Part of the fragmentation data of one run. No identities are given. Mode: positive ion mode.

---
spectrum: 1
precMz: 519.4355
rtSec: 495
m_z: [510.8923, 511.3956, 513.3691, 173.1531, 513.8708, 511.8955, 514.3770, 289.2384, 115.1116, 243.1774, 298.7412, 269.7194, 327.7585, 301.2216]
ab: [100, 52, 39, 35, 26, 20, 14, 11, 11, 11, 11, 10, 8, 8]

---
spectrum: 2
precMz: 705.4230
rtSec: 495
m_z: [585.4371, 365.1321, 586.4442, 366.1411, 537.3682, 626.5173, 265.1034, 283.1176, 243.1237, 405.2923, 601.4308, 604.4507, 309.1285, 449.3337]
ab: [100, 63, 33, 15, 15, 15, 14, 14, 13, 13, 13, 13, 12, 12]

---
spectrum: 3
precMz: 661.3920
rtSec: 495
m_z: [542.4174, 582.5016, 541.4070, 239.0867, 557.4008, 265.1017, 142.9350, 581.3988, 100.0080, 221.0791, 133.0826, 582.4736, 182.0550, 237.0713]
ab: [100, 97, 90, 84, 79, 70, 61, 48, 46, 46, 41, 41, 39, 39]

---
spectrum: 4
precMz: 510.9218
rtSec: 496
m_z: [173.1539, 233.1755, 115.1114, 269.7186, 298.7427, 231.1958, 117.0900, 289.2361, 347.2771, 232.1988, 327.7636, 214.1543, 175.1345, 356.7818]
ab: [100, 39, 39, 25, 25, 23, 23, 22, 21, 21, 20, 19, 19, 17]

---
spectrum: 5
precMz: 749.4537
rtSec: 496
m_z: [629.4589, 173.1530, 269.7192, 233.1740, 298.7353, 175.1305, 115.1115, 231.1972, 117.0896, 347.2812, 272.2003, 243.1738, 405.3206, 327.7610]
ab: [100, 94, 65, 57, 52, 51, 48, 43, 39, 37, 34, 33, 33, 33]

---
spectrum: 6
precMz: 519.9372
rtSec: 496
m_z: [510.8918, 511.3942, 513.3706, 173.1530, 511.8959, 513.8689, 298.7400, 269.7198, 115.1121, 272.1958, 514.3713, 214.1544, 231.1961, 117.0912]
ab: [100, 57, 38, 33, 17, 16, 14, 13, 13, 11, 9, 9, 9, 8]

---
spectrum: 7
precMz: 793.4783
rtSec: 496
m_z: [673.4836, 791.5801, 674.4882, 705.3839, 693.5037, 541.4172, 267.0960, 337.0985, 585.4300, 706.3754, 720.4536, 545.4030, 692.4962, 255.1392]
ab: [100, 68, 65, 62, 31, 29, 24, 24, 23, 23, 22, 21, 19, 18]

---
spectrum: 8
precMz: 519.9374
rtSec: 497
m_z: [510.8922, 511.3935, 513.3703, 173.1540, 511.8972, 231.1941, 115.1116, 513.8707, 269.7196, 117.0906, 233.1745, 214.1547, 327.7626, 270.2210]
ab: [100, 64, 44, 40, 34, 25, 24, 23, 18, 16, 10, 10, 9, 9]

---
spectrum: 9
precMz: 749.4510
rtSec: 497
m_z: [629.4614, 173.1534, 115.1114, 231.1944, 269.7168, 630.4622, 289.2388, 233.1729, 175.1273, 298.7397, 214.1551, 291.2172, 743.5635, 648.4738]
ab: [100, 95, 49, 49, 45, 44, 43, 34, 29, 28, 26, 24, 24, 23]

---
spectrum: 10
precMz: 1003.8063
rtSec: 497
m_z: [173.1535, 231.1948, 289.2377, 907.6693, 911.6367, 233.1725, 232.1961, 347.2777, 175.1328, 115.1115, 405.3195, 906.6688, 117.0914, 521.4027]
ab: [100, 93, 36, 23, 23, 20, 19, 17, 16, 15, 15, 15, 14, 14]

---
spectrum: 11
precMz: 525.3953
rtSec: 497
m_z: [522.3853, 522.8870, 513.8730, 521.8828, 514.3710, 173.1513, 523.3854, 272.6993, 115.1107, 243.1765, 513.3730, 272.1974, 523.8950, 273.2005]
ab: [100, 58, 46, 39, 32, 20, 20, 19, 13, 12, 12, 9, 9, 9]

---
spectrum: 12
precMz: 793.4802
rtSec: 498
m_z: [673.4879, 674.4891, 670.5486, 692.4941, 241.0088, 694.5009, 713.5445, 791.5820, 706.3979, 657.2945, 227.2119, 221.0773, 549.8279, 693.4930]
ab: [100, 59, 31, 30, 27, 26, 25, 25, 23, 23, 22, 20, 20, 20]

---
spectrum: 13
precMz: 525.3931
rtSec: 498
m_z: [522.3842, 522.8860, 521.8851, 513.8734, 214.1558, 513.3721, 514.3712, 173.1541, 523.3883, 243.1749, 115.1114, 272.1974, 185.1352, 301.2144]
ab: [100, 47, 36, 34, 19, 18, 17, 14, 14, 11, 9, 9, 7, 6]

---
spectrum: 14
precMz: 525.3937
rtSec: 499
m_z: [522.3840, 522.8873, 513.8696, 514.3703, 521.8809, 173.1532, 513.3666, 272.1959, 523.3888, 214.1540, 231.1941, 514.8753, 115.1127, 243.1769]
ab: [100, 71, 52, 43, 30, 22, 18, 13, 12, 11, 11, 11, 9, 9]

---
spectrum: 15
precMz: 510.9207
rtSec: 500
m_z: [173.1532, 115.1123, 231.1942, 175.1330, 289.2369, 298.7422, 269.7190, 243.1753, 214.1541, 117.0910, 347.2775, 270.2194, 241.1996, 233.1745]
ab: [100, 52, 44, 40, 37, 28, 25, 25, 25, 22, 21, 20, 16, 15]

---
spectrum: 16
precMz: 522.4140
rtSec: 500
m_z: [510.8918, 513.3697, 519.4053, 519.9066, 511.3958, 513.8712, 173.1537, 511.8918, 272.1969, 115.1126, 520.4072, 231.1968, 214.1545, 514.3715]
ab: [100, 87, 74, 70, 64, 55, 55, 44, 33, 28, 24, 24, 23, 21]

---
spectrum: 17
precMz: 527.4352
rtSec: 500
m_z: [524.3606, 524.8633, 525.3644, 518.8922, 115.1125, 525.8647, 525.2469, 235.1801, 309.7068, 117.0919, 497.3810, 365.1362, 221.1334, 252.8010]
ab: [100, 97, 60, 15, 10, 10, 10, 9, 9, 8, 7, 7, 7, 7]

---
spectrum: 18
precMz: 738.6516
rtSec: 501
m_z: [145.1213, 217.1827, 721.5800, 289.2393, 146.1265, 433.3554, 231.1924, 365.1295, 505.4068, 215.1638, 361.2916, 337.0966, 117.0976, 157.1234]
ab: [100, 21, 18, 18, 14, 13, 12, 11, 10, 9, 9, 9, 8, 8]

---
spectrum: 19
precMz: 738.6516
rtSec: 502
m_z: [145.1225, 289.2369, 217.1790, 361.2940, 433.3540, 146.1257, 721.5817, 722.5833, 290.2392, 173.1541, 218.1838, 577.4656, 649.5274, 737.0544]
ab: [100, 46, 32, 13, 13, 13, 13, 12, 11, 9, 8, 7, 7, 6]

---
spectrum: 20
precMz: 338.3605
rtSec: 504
m_z: [321.3145, 322.3254, 303.3071, 109.1028, 163.1474, 254.2528, 191.1746, 136.1228, 167.1422, 304.3182, 320.3283, 123.1169, 279.2723, 112.1121]
ab: [100, 66, 61, 49, 41, 41, 40, 38, 37, 36, 34, 33, 32, 31]

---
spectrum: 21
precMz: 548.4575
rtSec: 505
m_z: [539.9142, 540.4127, 540.9142, 173.1515, 282.2778, 115.1135, 269.7238, 542.3895, 231.1962, 356.7798, 322.2955, 298.7414, 299.2393, 409.2896]
ab: [100, 64, 41, 23, 23, 22, 22, 22, 18, 15, 14, 13, 13, 13]

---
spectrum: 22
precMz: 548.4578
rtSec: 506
m_z: [539.9136, 540.4160, 173.1524, 540.9154, 542.3890, 115.1115, 542.8896, 327.7615, 231.1982, 541.4186, 117.0889, 269.7238, 328.2618, 543.3946]
ab: [100, 57, 33, 26, 24, 20, 18, 12, 12, 11, 11, 9, 9, 6]

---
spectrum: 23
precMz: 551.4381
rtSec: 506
m_z: [548.9284, 540.4175, 548.4276, 540.9148, 539.9126, 549.4304, 542.3892, 543.3916, 173.1530, 542.8923, 269.7188, 117.0885, 115.1106, 270.2231]
ab: [100, 68, 62, 51, 46, 42, 36, 33, 31, 29, 19, 18, 15, 15]

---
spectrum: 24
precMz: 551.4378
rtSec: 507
m_z: [548.9282, 548.4261, 540.4152, 539.9133, 542.3932, 549.4297, 540.9159, 173.1530, 542.8926, 115.1116, 231.1950, 541.4203, 298.7372, 301.2186]
ab: [100, 96, 92, 73, 51, 51, 45, 40, 35, 27, 21, 20, 20, 20]

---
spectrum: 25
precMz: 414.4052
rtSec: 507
m_z: [395.3684, 301.1418, 105.0692, 119.0839, 159.1184, 231.1707, 396.3756, 397.3763, 117.0671, 235.2425, 176.1536, 199.1472, 129.0720, 163.0851]
ab: [100, 50, 37, 33, 33, 27, 27, 25, 24, 21, 21, 20, 19, 19]

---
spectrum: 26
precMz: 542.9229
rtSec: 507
m_z: [539.9099, 173.1533, 540.4122, 231.1938, 243.1756, 233.1737, 269.7212, 175.1325, 115.1100, 117.0906, 540.9193, 289.2366, 272.6963, 301.2171]
ab: [100, 76, 73, 45, 36, 33, 31, 28, 25, 22, 22, 21, 20, 19]

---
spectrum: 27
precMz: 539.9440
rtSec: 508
m_z: [173.1533, 269.7186, 115.1114, 231.1946, 298.7395, 117.0907, 233.1744, 214.1552, 289.2366, 347.2765, 243.1760, 270.2208, 301.2169, 272.1956]
ab: [100, 50, 49, 40, 37, 32, 21, 19, 18, 17, 17, 15, 15, 14]

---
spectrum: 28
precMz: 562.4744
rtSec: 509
m_z: [559.3892, 559.8917, 558.8914, 173.1535, 560.3524, 553.9288, 554.4305, 505.3096, 231.1911, 551.3820, 550.8790, 280.1781, 367.1583, 345.2697]
ab: [100, 86, 39, 33, 32, 31, 30, 27, 26, 26, 23, 21, 21, 20]

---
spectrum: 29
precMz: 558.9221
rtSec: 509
m_z: [550.3802, 550.8795, 173.1521, 553.9272, 555.3969, 539.9061, 555.9240, 347.3156, 309.1999, 551.3857, 554.4326, 555.8820, 206.9985, 291.2643]
ab: [100, 43, 34, 33, 31, 27, 27, 24, 20, 20, 20, 20, 20, 19]

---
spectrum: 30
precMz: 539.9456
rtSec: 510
m_z: [173.1531, 115.1115, 269.7197, 231.1948, 298.7398, 233.1738, 289.2369, 214.1554, 272.1968, 327.7600, 243.1756, 117.0910, 175.1315, 347.2788]
ab: [100, 38, 38, 36, 22, 22, 21, 19, 18, 17, 17, 15, 13, 11]

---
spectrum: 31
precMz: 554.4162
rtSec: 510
m_z: [551.4051, 550.9038, 551.9076, 552.4065, 542.8936, 173.1538, 543.3953, 542.3909, 243.1757, 301.7184, 272.1956, 214.1544, 272.6976, 115.1110]
ab: [100, 89, 84, 26, 24, 23, 20, 18, 14, 11, 9, 9, 8, 7]

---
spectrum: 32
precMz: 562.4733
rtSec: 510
m_z: [559.3903, 553.9286, 173.1542, 554.4366, 558.8859, 559.8892, 560.3640, 550.8876, 550.3585, 540.4105, 109.1011, 289.2438, 555.4456, 197.1330]
ab: [100, 87, 77, 73, 69, 63, 61, 60, 56, 52, 42, 42, 39, 37]

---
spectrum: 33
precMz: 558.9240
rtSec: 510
m_z: [550.8788, 550.3772, 173.1519, 115.1107, 551.8809, 553.9398, 555.5018, 556.4293, 339.2411, 553.7772, 555.3789, 117.0877, 199.1003, 278.2246]
ab: [100, 94, 45, 44, 38, 38, 33, 32, 30, 27, 27, 26, 26, 26]

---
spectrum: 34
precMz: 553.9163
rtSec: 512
m_z: [551.4076, 550.9047, 551.9094, 542.3926, 542.8925, 173.1528, 552.4113, 243.1756, 543.3939, 115.1103, 214.1547, 272.1956, 301.2181, 272.7009]
ab: [100, 87, 45, 30, 27, 24, 12, 11, 10, 9, 6, 6, 5, 4]

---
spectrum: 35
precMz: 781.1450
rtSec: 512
m_z: [173.1561, 115.1103, 175.1337, 176.1380, 773.0849, 772.5819, 337.1041, 310.1517, 117.0904, 700.4663, 233.1734, 101.0986, 307.2524, 338.1182]
ab: [100, 97, 88, 76, 62, 59, 48, 47, 44, 41, 36, 35, 33, 33]

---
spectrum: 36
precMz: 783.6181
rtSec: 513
m_z: [780.5916, 781.0965, 781.5982, 782.0963, 173.1533, 115.1123, 117.0897, 772.5861, 231.1941, 311.2210, 233.1735, 773.0890, 772.0703, 774.5724]
ab: [100, 66, 30, 15, 14, 13, 11, 10, 8, 8, 8, 8, 7, 6]

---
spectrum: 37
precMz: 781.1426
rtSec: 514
m_z: [173.1530, 115.1092, 117.0915, 231.1943, 289.2365, 233.1713, 772.0810, 251.1819, 337.1046, 81.0583, 293.2114, 115.0719, 174.1380, 174.1564]
ab: [100, 89, 73, 56, 45, 44, 42, 40, 37, 30, 27, 26, 26, 25]

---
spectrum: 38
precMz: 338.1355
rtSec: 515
m_z: [132.9907, 150.9767, 200.8601, 235.8939, 184.8877]
ab: [100, 96, 96, 92, 76]

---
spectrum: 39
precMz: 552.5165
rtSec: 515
m_z: [535.4538, 214.1550, 115.1112, 341.3396, 536.4578, 231.1925, 173.1528, 178.1142, 175.1311, 550.6281, 283.1762, 289.2329, 427.3010, 185.1304]
ab: [100, 32, 26, 23, 23, 16, 15, 15, 14, 13, 13, 12, 12, 11]

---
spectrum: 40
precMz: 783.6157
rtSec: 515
m_z: [781.0928, 780.5909, 781.5952, 173.1542, 782.0928, 115.1110, 175.1368, 233.1748, 772.0675, 231.1967, 561.4025, 429.2746, 772.5723, 773.9208]
ab: [100, 77, 67, 24, 23, 18, 7, 7, 6, 6, 6, 5, 5, 5]

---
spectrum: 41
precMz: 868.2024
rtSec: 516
m_z: [173.1520, 231.1956, 115.1125, 347.2768, 233.1708, 862.5494, 380.3215, 465.3421, 121.1013, 186.1361, 731.6929, 174.1590, 234.1840, 255.1551]
ab: [100, 83, 74, 57, 48, 39, 38, 35, 33, 33, 33, 32, 32, 32]

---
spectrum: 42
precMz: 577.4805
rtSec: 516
m_z: [569.4370, 568.9343, 173.1526, 569.9399, 115.1131, 117.0891, 231.1945, 330.2385, 571.4114, 187.1303, 298.7439, 175.1341, 571.9225, 233.1746]
ab: [100, 89, 33, 25, 23, 23, 22, 21, 20, 17, 15, 13, 13, 12]

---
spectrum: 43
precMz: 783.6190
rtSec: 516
m_z: [781.0938, 780.5945, 781.5983, 782.0984, 173.1523, 117.0911, 231.1937, 115.1112, 772.5791, 773.0963, 175.1317, 233.1756, 232.1983, 775.5533]
ab: [100, 69, 41, 22, 16, 15, 10, 9, 7, 6, 6, 6, 4, 4]

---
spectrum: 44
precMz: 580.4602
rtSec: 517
m_z: [577.9476, 577.4466, 578.4511, 569.4349, 569.9347, 568.9344, 578.9572, 571.4137, 173.1541, 572.4169, 231.1954, 571.9116, 272.1988, 330.2414]
ab: [100, 73, 60, 48, 39, 37, 21, 19, 13, 13, 13, 12, 10, 9]

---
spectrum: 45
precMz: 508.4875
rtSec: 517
m_z: [491.4300, 492.4318, 239.1462, 177.1101, 133.0870, 493.4412, 297.3145, 291.2234, 485.8012, 112.0951, 172.0299, 135.9324, 260.8651, 152.0977]
ab: [100, 32, 20, 12, 10, 10, 9, 8, 8, 8, 7, 7, 7, 7]

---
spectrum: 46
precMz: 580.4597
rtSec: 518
m_z: [577.9489, 577.4479, 569.4346, 568.9324, 578.4507, 569.9384, 173.1540, 571.9146, 231.1967, 115.1115, 117.0896, 298.7409, 571.4136, 572.4126]
ab: [100, 93, 65, 57, 48, 28, 26, 20, 19, 19, 17, 15, 15, 15]

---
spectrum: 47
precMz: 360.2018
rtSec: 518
m_z: [163.0748, 105.0328, 164.0791, 153.0407, 123.9447]
ab: [100, 23, 14, 8, 5]

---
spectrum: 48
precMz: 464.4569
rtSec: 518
m_z: [447.4037, 448.4091, 195.1225, 196.1281, 123.9380, 177.1142, 197.2252, 133.0878, 141.1672, 403.3789, 449.4093, 107.9669, 311.9256, 439.8237]
ab: [100, 27, 21, 10, 9, 8, 8, 8, 7, 7, 7, 6, 6, 6]

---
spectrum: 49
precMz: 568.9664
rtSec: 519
m_z: [173.1542, 231.1954, 298.7421, 243.1763, 269.7204, 115.1120, 299.2420, 301.2177, 291.2181, 327.7625, 117.0903, 270.2194, 233.1746, 405.3234]
ab: [100, 64, 59, 44, 43, 37, 29, 29, 26, 25, 23, 23, 22, 22]

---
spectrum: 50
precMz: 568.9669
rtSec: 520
m_z: [173.1537, 269.7195, 231.1953, 115.1108, 298.7399, 233.1755, 327.7605, 270.2226, 117.0911, 214.1560, 347.2778, 289.2382, 272.1955, 175.1340]
ab: [100, 58, 53, 52, 43, 26, 22, 22, 22, 19, 19, 18, 17, 16]

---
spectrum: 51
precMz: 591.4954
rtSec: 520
m_z: [588.9208, 588.4097, 582.9451, 579.9046, 568.9326, 583.4467, 587.9093, 103.9773, 589.4260, 589.3799, 173.1512, 580.3978, 589.2866, 583.9508]
ab: [100, 97, 90, 76, 72, 65, 65, 64, 61, 49, 45, 39, 36, 35]

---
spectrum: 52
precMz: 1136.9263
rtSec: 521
m_z: [231.1965, 1119.8171, 117.0905, 115.1111, 173.1555, 366.3206, 581.3912, 289.2383, 347.2744, 289.2962, 582.9070, 821.2153, 81.0674, 608.6102]
ab: [100, 62, 61, 54, 52, 39, 38, 33, 33, 32, 30, 30, 29, 29]

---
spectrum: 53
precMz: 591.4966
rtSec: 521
m_z: [588.4150, 587.9126, 588.9097, 589.4084, 579.9022, 173.1503, 115.1138, 582.9475, 583.4494, 174.1609, 583.9363, 586.8304, 291.2100, 227.1999]
ab: [100, 49, 48, 48, 40, 34, 32, 30, 26, 21, 17, 17, 16, 16]

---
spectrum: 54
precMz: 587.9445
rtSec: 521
m_z: [579.3954, 251.1608, 579.9006, 586.4404, 586.1051, 173.1526, 337.1089, 582.9482, 585.4371, 580.3992, 583.4502, 204.0968, 584.4135, 581.1275]
ab: [100, 81, 79, 69, 64, 50, 48, 48, 48, 45, 44, 43, 43, 35]

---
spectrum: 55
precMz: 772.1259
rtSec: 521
m_z: [173.1530, 233.1745, 115.1111, 231.1941, 298.7431, 289.2401, 212.1792, 405.3155, 347.2766, 270.2268, 299.2478, 117.0894, 301.2141, 356.7792]
ab: [100, 35, 35, 28, 22, 20, 19, 19, 19, 18, 17, 17, 17, 17]

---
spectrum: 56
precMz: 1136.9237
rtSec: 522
m_z: [115.1095, 173.1531, 231.1922, 117.0894, 247.1893, 323.2383, 233.1723, 159.1410, 251.1728, 191.1642, 405.3116, 97.0636, 116.1142, 175.1232]
ab: [100, 95, 47, 34, 27, 26, 25, 24, 23, 22, 21, 20, 20, 20]

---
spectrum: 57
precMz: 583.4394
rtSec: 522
m_z: [580.4268, 579.9246, 580.9282, 581.4285, 571.9122, 173.1537, 571.4131, 572.4156, 243.1759, 214.1546, 115.1105, 272.1948, 301.2176, 581.9310]
ab: [100, 69, 61, 18, 17, 15, 13, 8, 8, 6, 6, 5, 4, 4]

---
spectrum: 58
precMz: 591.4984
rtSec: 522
m_z: [588.4161, 582.9511, 588.9154, 589.4126, 587.9155, 227.1995, 583.9523, 583.4438, 173.1526, 117.0906, 232.2041, 569.4337, 589.7383, 231.1928]
ab: [100, 63, 61, 45, 44, 40, 37, 33, 31, 23, 22, 22, 22, 21]

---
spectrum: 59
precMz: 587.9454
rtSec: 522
m_z: [579.4006, 579.8992, 580.4150, 582.9509, 586.4359, 584.4055, 117.0913, 173.1528, 583.4492, 231.1994, 251.1570, 584.9233, 338.7253, 428.8318]
ab: [100, 58, 54, 43, 43, 42, 40, 40, 35, 28, 28, 27, 24, 24]

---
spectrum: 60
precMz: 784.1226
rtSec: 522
m_z: [781.0954, 780.5944, 781.5991, 173.1529, 782.0981, 782.6024, 231.1953, 117.0919, 115.1119, 233.1749, 371.2407, 772.0794, 175.1297, 159.1313]
ab: [100, 56, 54, 16, 16, 9, 9, 8, 6, 5, 5, 4, 4, 3]

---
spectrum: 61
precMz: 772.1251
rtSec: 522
m_z: [173.1537, 231.1963, 115.1108, 233.1745, 117.0895, 414.8242, 289.2386, 174.1549, 175.1334, 405.3172, 269.7153, 769.5885, 472.8531, 336.7704]
ab: [100, 74, 68, 41, 34, 34, 32, 26, 24, 24, 23, 23, 20, 19]

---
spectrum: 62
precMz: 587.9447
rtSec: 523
m_z: [173.1544, 582.9476, 231.2007, 579.3979, 579.8988, 580.3963, 586.1035, 586.4387, 584.4138, 174.1514, 272.1892, 583.4578, 585.9158, 568.9154]
ab: [100, 85, 84, 61, 60, 46, 45, 45, 38, 34, 34, 33, 31, 27]

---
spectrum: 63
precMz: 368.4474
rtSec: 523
m_z: [366.1378, 365.1401, 105.0648, 227.1310, 135.1155]
ab: [100, 23, 18, 18, 14]

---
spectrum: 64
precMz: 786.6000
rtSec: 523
m_z: [783.5745, 784.0767, 783.0717, 784.5777, 785.0797, 173.1525, 115.1093, 116.1168, 231.1958, 366.1552, 782.5917, 582.9023, 311.2239, 369.2605]
ab: [100, 66, 54, 23, 9, 6, 5, 3, 3, 3, 2, 2, 2, 2]

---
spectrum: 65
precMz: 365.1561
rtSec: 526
m_z: [243.1006, 145.0247, 231.0911, 345.3101, 349.2114, 309.9098, 320.8761, 107.9670, 158.9702]
ab: [100, 74, 68, 65, 65, 61, 61, 55, 48]

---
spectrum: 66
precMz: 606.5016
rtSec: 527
m_z: [597.9533, 598.4561, 365.1371, 598.9600, 173.1515, 171.1133, 591.5740, 108.0859, 603.4310, 243.1059, 298.7461, 348.8214, 369.2678, 467.4033]
ab: [100, 75, 73, 69, 67, 53, 53, 51, 49, 47, 45, 45, 45, 45]

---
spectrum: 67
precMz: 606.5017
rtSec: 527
m_z: [597.9572, 173.1500, 598.9509, 115.1136, 598.4584, 385.8048, 233.1752, 231.1933, 540.4176, 600.9194, 270.2202, 175.1262, 579.5808, 252.1884]
ab: [100, 37, 36, 33, 30, 25, 21, 20, 19, 19, 16, 16, 16, 15]

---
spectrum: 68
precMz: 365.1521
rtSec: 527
m_z: [298.8629, 363.2248, 105.0322, 151.0963, 244.0992, 141.1177, 243.0971]
ab: [100, 100, 87, 87, 87, 83, 74]

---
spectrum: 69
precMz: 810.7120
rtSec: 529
m_z: [145.1222, 217.1793, 289.2381, 433.3524, 793.6400, 361.2935, 218.1879, 290.2414, 434.3492, 505.4142, 664.4660, 794.6583, 721.5910, 795.6468]
ab: [100, 54, 52, 27, 22, 18, 14, 12, 12, 12, 11, 11, 10, 10]

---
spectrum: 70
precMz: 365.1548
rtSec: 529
m_z: [243.0989, 155.0000, 226.2542, 149.0266, 323.8787, 363.2415]
ab: [100, 51, 47, 44, 44, 44]

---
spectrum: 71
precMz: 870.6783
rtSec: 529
m_z: [867.6561, 868.1596, 868.6609, 173.1533, 869.1599, 231.1937, 117.0924, 289.2372, 233.1742, 115.1107, 175.1352, 298.7407, 235.1774, 189.1458]
ab: [100, 84, 59, 32, 20, 14, 12, 11, 9, 9, 8, 8, 8, 6]

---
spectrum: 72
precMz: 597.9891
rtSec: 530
m_z: [173.1530, 231.1954, 298.7399, 327.7633, 385.8067, 115.1113, 269.7175, 539.9047, 233.1747, 357.2871, 241.1987, 251.1878, 289.2402, 270.2231]
ab: [100, 71, 53, 39, 33, 31, 31, 27, 27, 26, 23, 22, 21, 20]

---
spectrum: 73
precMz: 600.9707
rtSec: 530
m_z: [597.9575, 598.4570, 173.1529, 598.9595, 298.7382, 117.0895, 233.1763, 231.1945, 269.7197, 115.1119, 289.2369, 174.1596, 141.1142, 175.1306]
ab: [100, 92, 89, 67, 48, 45, 39, 37, 33, 30, 29, 26, 26, 25]

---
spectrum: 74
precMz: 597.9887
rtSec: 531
m_z: [173.1541, 269.7188, 231.1943, 115.1118, 298.7396, 233.1738, 327.7635, 117.0905, 270.2200, 243.1756, 214.1565, 299.2407, 289.2351, 175.1323]
ab: [100, 50, 45, 40, 40, 39, 28, 24, 22, 20, 19, 17, 16, 15]

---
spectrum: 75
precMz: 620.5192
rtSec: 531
m_z: [617.4430, 617.4588, 617.9378, 115.1106, 117.0894, 611.9621, 233.1820, 269.7151, 616.9258, 173.1532, 618.1382, 327.7650, 249.0630, 338.2351]
ab: [100, 71, 69, 51, 51, 46, 45, 45, 44, 36, 36, 34, 28, 28]

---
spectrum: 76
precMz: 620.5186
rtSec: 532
m_z: [617.9376, 618.4384, 611.9708, 617.4310, 173.1540, 616.9293, 609.4224, 597.9471, 612.9820, 612.4735, 617.8093, 231.1938, 269.7157, 617.4755]
ab: [100, 90, 83, 72, 68, 56, 55, 38, 32, 31, 31, 29, 28, 26]

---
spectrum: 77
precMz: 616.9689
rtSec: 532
m_z: [608.4227, 173.1525, 612.4746, 608.9103, 115.1118, 175.1288, 614.4402, 117.0884, 233.1763, 614.4773, 289.1914, 613.4336, 243.9406, 366.2940]
ab: [100, 67, 66, 58, 41, 41, 39, 36, 34, 28, 26, 26, 25, 25]

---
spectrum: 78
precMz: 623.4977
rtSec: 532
m_z: [620.4819, 620.9857, 621.4839, 621.9899, 612.4736, 619.9133, 173.1526, 611.9712, 612.9788, 620.9147, 620.4129, 115.1119, 289.2335, 617.4655]
ab: [100, 86, 30, 27, 23, 13, 8, 8, 8, 8, 7, 6, 6, 6]

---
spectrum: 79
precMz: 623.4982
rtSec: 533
m_z: [620.4827, 620.9848, 621.4847, 620.4150, 611.9717, 619.9178, 173.1549, 620.9139, 115.1115, 231.1950, 617.4709, 612.9746, 117.0898, 619.4548]
ab: [100, 88, 47, 19, 18, 12, 12, 11, 10, 9, 8, 7, 7, 7]

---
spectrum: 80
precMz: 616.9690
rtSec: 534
m_z: [608.4194, 173.1514, 611.9685, 612.4685, 608.9249, 115.1135, 309.2063, 270.2181, 598.4542, 613.4310, 117.0897, 609.9218, 613.9307, 233.1734]
ab: [100, 60, 51, 46, 38, 38, 33, 31, 29, 29, 26, 26, 24, 22]

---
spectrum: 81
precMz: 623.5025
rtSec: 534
m_z: [620.9849, 620.4836, 621.4854, 621.9913, 620.9086, 619.9110, 617.8097, 617.4699, 612.4773, 117.0931, 611.9724, 621.4330, 597.9539, 173.1529]
ab: [100, 94, 46, 21, 17, 16, 12, 10, 10, 9, 9, 7, 6, 6]

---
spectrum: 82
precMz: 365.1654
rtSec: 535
m_z: [107.9659, 98.9847, 141.1106, 145.0272, 347.3454, 197.9743, 243.0954]
ab: [100, 88, 83, 83, 83, 79, 62]

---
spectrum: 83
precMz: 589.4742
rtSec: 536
m_z: [173.1536, 115.1113, 233.1736, 231.1957, 117.0904, 291.2191, 175.1322, 587.4167, 349.2577, 289.2379, 425.3118, 203.1626, 586.7745, 176.1739]
ab: [100, 82, 73, 60, 56, 51, 49, 23, 20, 20, 18, 17, 17, 16]

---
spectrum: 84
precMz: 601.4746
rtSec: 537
m_z: [173.1529, 598.4553, 597.9544, 231.1943, 115.1114, 598.9594, 243.1751, 301.2168, 233.1749, 214.1558, 174.1584, 327.7588, 599.4568, 272.1973]
ab: [100, 82, 68, 54, 44, 33, 30, 28, 25, 21, 21, 21, 21, 20]

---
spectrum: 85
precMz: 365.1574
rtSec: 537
m_z: [243.0991, 107.9680, 345.1660, 145.1013, 158.9679, 287.0248, 255.2156, 148.9657, 123.9424, 160.9997]
ab: [100, 54, 50, 48, 48, 48, 46, 42, 40, 40]

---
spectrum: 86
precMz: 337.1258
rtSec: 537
m_z: [312.9412, 200.8631, 275.1227, 335.1861, 208.9135, 151.0937, 119.9555, 184.8879]
ab: [100, 82, 82, 82, 79, 75, 71, 68]

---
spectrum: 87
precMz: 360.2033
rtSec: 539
m_z: [163.0747, 105.0333, 106.0371, 107.9639, 164.0804]
ab: [100, 50, 11, 11, 8]

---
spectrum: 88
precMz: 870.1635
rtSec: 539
m_z: [867.6545, 868.1567, 868.6602, 173.1531, 233.1724, 347.2826, 203.1604, 115.1110, 117.0899, 174.1514, 231.1962, 859.1307, 868.3693, 298.7388]
ab: [100, 77, 47, 26, 9, 7, 7, 6, 6, 5, 5, 5, 5, 5]

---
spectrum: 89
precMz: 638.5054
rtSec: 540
m_z: [635.9897, 635.4891, 636.4941, 626.9789, 627.4760, 173.1569, 636.9941, 233.1722, 115.1127, 629.4578, 231.1964, 272.1970, 298.7460, 627.9818]
ab: [100, 95, 49, 21, 18, 15, 13, 12, 9, 9, 8, 7, 7, 7]

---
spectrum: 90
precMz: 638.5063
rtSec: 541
m_z: [635.4894, 635.9921, 636.4921, 626.9750, 636.9938, 627.4761, 629.4487, 173.1534, 627.9748, 231.1938, 117.0914, 115.1105, 629.9514, 233.1740]
ab: [100, 99, 51, 30, 21, 21, 13, 11, 11, 9, 8, 6, 5, 5]

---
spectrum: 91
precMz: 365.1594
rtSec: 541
m_z: [243.0998, 286.2807, 344.8668, 348.9957]
ab: [100, 69, 53, 53]

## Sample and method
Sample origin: Homo sapiens
MS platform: maXis
Run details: material: skin swab
Project: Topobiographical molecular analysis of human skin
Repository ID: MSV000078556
